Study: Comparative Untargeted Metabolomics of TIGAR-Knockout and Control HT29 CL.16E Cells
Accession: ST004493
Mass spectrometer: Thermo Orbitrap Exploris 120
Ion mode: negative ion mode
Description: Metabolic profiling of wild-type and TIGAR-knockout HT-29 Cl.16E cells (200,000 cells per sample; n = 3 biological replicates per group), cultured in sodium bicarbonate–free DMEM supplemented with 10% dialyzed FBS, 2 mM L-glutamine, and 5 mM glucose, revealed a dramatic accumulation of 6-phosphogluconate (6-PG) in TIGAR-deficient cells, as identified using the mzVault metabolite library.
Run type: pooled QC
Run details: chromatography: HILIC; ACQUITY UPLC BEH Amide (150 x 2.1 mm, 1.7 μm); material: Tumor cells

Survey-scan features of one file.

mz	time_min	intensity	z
166.9837	7.97	1.1e6	-
197.0931	7.98	6.3e5	-
112.9613	7.99	9.3e5	-
89.0244	7.99	5.7e5	-
96.9696	8.00	1.3e6	-
140.9782	8.00	6.0e5	-
95.9802	8.00	1.5e6	-
166.9837	8.00	1.2e6	-
154.0622	8.00	7.0e5	-
198.0327	8.00	6.6e5	1
197.9939	8.01	6.9e5	-
223.0283	8.01	9.1e5	-
122.9676	8.02	8.7e5	-
197.0932	8.03	6.5e5	1
173.9575	8.03	8.2e5	-
112.0517	8.04	1.7e6	-
140.9782	8.04	4.8e5	-
166.9837	8.05	1.4e6	-
120.0166	8.05	5.3e5	-
116.9286	8.06	1.2e6	-
173.9575	8.07	9.2e5	-
173.1044	8.07	5.4e5	-
154.0622	8.07	7.1e5	-
95.9802	8.07	1.6e6	-
166.9837	8.09	1.5e6	-
96.9696	8.09	1.3e6	-
173.9575	8.12	1.0e6	-
197.9939	8.12	8.0e5	-
174.9547	8.12	7.1e5	-
197.0932	8.12	6.3e5	-
112.0517	8.13	1.6e6	-
198.0327	8.13	6.3e5	-
116.9286	8.14	1.5e6	-
173.1044	8.14	5.0e5	-
95.9802	8.15	1.8e6	-
183.9675	8.15	1.0e6	-
112.9611	8.16	1.3e6	-
96.9696	8.16	1.3e6	-
89.0244	8.16	6.9e5	-
162.9597	8.16	4.9e5	-
198.0327	8.17	6.9e5	-
164.9550	8.17	2.5e6	-
155.9470	8.17	1.4e6	-
154.0622	8.18	6.3e5	-
272.8832	8.19	9.5e5	-
194.9059	8.19	3.9e6	-
197.9939	8.20	8.6e5	-
191.0197	8.20	4.8e5	-
155.9469	8.20	1.5e6	-
116.9286	8.21	1.5e6	-
134.0472	8.21	4.9e5	-
154.0622	8.22	5.1e5	-
116.9286	8.22	1.5e6	-
78.9590	8.23	1.1e6	-
166.9837	8.25	1.8e6	-
155.9470	8.25	1.6e6	-
174.9548	8.25	1.0e6	-
89.0428	8.25	5.5e5	-
112.9611	8.27	1.2e6	-
198.0327	8.30	7.5e5	-
194.9058	8.32	2.5e6	-
164.9550	8.34	2.3e6	-
116.9286	8.35	1.9e6	-
155.9469	8.36	2.2e6	-
120.0166	8.37	6.6e5	-
78.9668	8.37	5.5e5	-
116.9286	8.38	2.6e6	-
77.9696	8.38	8.5e5	-
155.9470	8.39	2.7e6	-
116.9286	8.39	2.9e6	-
164.9550	8.40	2.5e6	-
121.0138	8.40	5.7e5	-
91.0221	8.40	5.5e5	-
78.9590	8.41	1.4e6	-
94.9785	8.41	6.6e5	-
116.9286	8.42	3.9e6	-
195.9058	8.42	2.5e6	-
166.9837	8.42	1.8e6	-
96.9696	8.42	1.4e6	-
234.9137	8.42	1.1e6	-
174.9469	8.42	8.5e5	-
273.8831	8.42	8.2e5	-
173.9575	8.42	3.1e6	-
234.9215	8.43	1.7e6	-
135.9451	8.43	9.9e5	-
166.9837	8.44	1.8e6	-
77.9696	8.44	1.4e6	-
95.9801	8.44	4.0e6	-
155.9469	8.44	3.1e6	-
78.9669	8.44	9.9e5	-
192.9114	8.44	8.2e5	-
272.8832	8.44	3.8e6	-
176.8953	8.44	6.9e5	-
154.0622	8.44	6.0e5	-
96.9696	8.45	1.4e6	-
257.9607	8.45	7.5e5	-
372.8652	8.45	7.4e5	-
121.0138	8.45	6.4e5	-
274.8804	8.45	5.4e5	-
178.9838	8.45	3.0e6	-
334.9385	8.45	2.7e6	-
174.9548	8.45	2.0e6	-
77.9696	8.45	1.5e6	-
508.8127	8.45	6.6e5	-
335.9378	8.45	5.6e5	-
221.0307	8.46	2.5e6	-
166.9837	8.46	1.8e6	-
371.8678	8.46	9.1e5	-
96.9848	8.46	7.4e5	-
288.9090	8.46	6.7e5	-
137.0276	8.46	5.4e5	-
135.9451	8.46	1.2e6	-
208.9346	8.46	1.2e6	-
256.9611	8.47	4.3e6	1
250.9816	8.47	1.3e6	-
197.9939	8.47	1.1e6	-
350.8599	8.47	9.4e5	-
394.9047	8.47	9.0e5	1
430.8352	8.47	8.7e5	1
176.9359	8.47	6.8e5	-
311.9017	8.47	5.7e5	-
412.8244	8.47	5.6e5	1
299.0081	8.47	5.5e5	-
210.9316	8.47	5.5e5	-
244.9611	8.47	4.7e5	-
116.9286	8.47	4.3e6	-
370.8682	8.47	4.1e6	-
155.9469	8.47	3.5e6	-
178.9837	8.47	3.0e6	1
310.9021	8.47	2.8e6	-
233.9243	8.47	2.7e6	-
293.8911	8.47	2.0e6	1
294.8883	8.47	1.3e6	-
120.0166	8.47	1.1e6	-
252.9786	8.47	5.3e5	-
117.9287	8.47	5.2e5	-
174.9621	8.47	5.2e5	-
358.9741	8.47	5.0e5	-
95.9802	8.48	4.8e6	-
77.9696	8.48	1.9e6	-
299.0265	8.48	1.4e6	-
78.9669	8.48	1.1e6	-
236.9528	8.48	7.8e5	-
328.9590	8.48	6.4e5	-
203.0866	8.48	5.2e5	-
202.0788	8.48	1.8e6	-
286.9120	8.48	1.5e6	-
85.0295	8.48	4.7e5	-
134.9731	8.49	6.1e5	-
364.8887	8.49	5.0e5	-
95.9802	8.50	4.2e6	-
182.9672	8.50	5.6e5	-
96.9776	8.51	2.3e6	-
166.9837	8.51	1.4e6	-
198.9911	8.51	7.4e5	-
94.9786	8.51	5.4e5	-
155.9470	8.52	3.2e6	-
183.9675	8.52	1.1e6	-
78.9669	8.55	8.6e5	-
159.0095	8.55	7.6e5	-
121.0138	8.56	6.1e5	-
164.9552	8.57	1.9e6	-
112.9611	8.57	1.4e6	-
202.0788	8.58	1.1e6	-
182.9672	8.58	5.7e5	-
194.9399	8.58	9.3e5	-
194.9058	8.60	5.0e6	-
176.9293	8.60	5.0e5	-
164.9550	8.61	2.0e6	-
155.9470	8.61	1.8e6	-
197.9939	8.62	6.9e5	-
155.9470	8.63	1.7e6	-
112.9611	8.63	1.5e6	-
173.9575	8.63	1.4e6	-
164.9550	8.64	2.1e6	-
194.9399	8.65	7.9e5	-
116.9286	8.65	1.5e6	-
155.9469	8.66	1.5e6	-
164.9550	8.67	1.9e6	-
174.9551	8.67	7.9e5	-
159.0095	8.67	6.3e5	-
112.9611	8.68	1.6e6	-
173.9575	8.69	1.2e6	-
162.9582	8.69	5.2e6	-
112.0517	8.69	1.3e6	-
194.9398	8.71	8.0e5	-
112.9612	8.72	1.5e6	-
164.9550	8.73	1.8e6	-
194.9398	8.73	7.7e5	-
120.0166	8.73	5.5e5	-
116.9286	8.73	1.3e6	-
178.9837	8.73	1.1e6	-
173.9575	8.76	8.7e5	-
112.9611	8.77	1.7e6	-
194.9058	8.77	2.5e6	-
164.9550	8.77	1.8e6	-
95.9802	8.77	1.8e6	-
156.9445	8.79	5.9e5	-
112.9611	8.80	1.4e6	-
116.9286	8.80	1.4e6	-
